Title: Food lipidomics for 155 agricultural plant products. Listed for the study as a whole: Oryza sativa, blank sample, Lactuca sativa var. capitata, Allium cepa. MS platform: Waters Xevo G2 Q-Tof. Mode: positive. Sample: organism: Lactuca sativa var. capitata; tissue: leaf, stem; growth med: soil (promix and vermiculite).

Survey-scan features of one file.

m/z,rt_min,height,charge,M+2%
186.048,13.12,2.9e2,-,-
714.503,13.13,3.9e2,-,-
171.152,13.13,3.2e2,-,-
146.984,13.14,6.0e2,-,-
129.103,13.15,3.3e2,-,-
146.981,13.16,6.5e2,-,-
169.132,13.16,3.6e2,-,-
200.066,13.17,3.3e2,-,-
190.960,13.19,6.5e2,-,-
171.151,13.19,4.4e2,-,-
149.932,13.20,1.2e3,-,-
147.934,13.21,8.5e2,-,-
139.118,13.22,3.3e2,-,-
1276.376,13.24,3.2e2,-,-
197.002,13.26,6.2e2,-,-
714.513,13.27,3.8e2,-,-
188.960,13.28,8.6e2,-,-
149.928,13.29,6.5e2,-,-
182.985,13.30,3.4e2,-,-
105.954,13.31,3.2e2,-,-
105.947,13.32,4.8e2,-,-
147.981,13.32,3.2e2,-,-
169.130,13.32,3.0e2,-,-
129.103,13.33,3.9e2,-,-
103.956,13.34,7.0e2,-,-
149.932,13.34,8.7e2,-,-
196.999,13.34,4.4e2,-,-
182.992,13.35,3.3e2,-,-
147.925,13.37,4.1e2,-,-
149.934,13.41,8.8e2,-,-
188.958,13.41,6.5e2,-,-
197.003,13.41,4.1e2,-,-
170.129,13.43,5.2e2,-,-
171.154,13.43,3.3e2,-,-
105.955,13.45,3.2e2,-,-
147.931,13.48,1.0e3,-,-
118.080,13.50,3.3e2,-,-
170.127,13.51,6.6e2,-,-
149.930,13.53,1.0e3,-,-
103.956,13.54,4.7e2,-,-
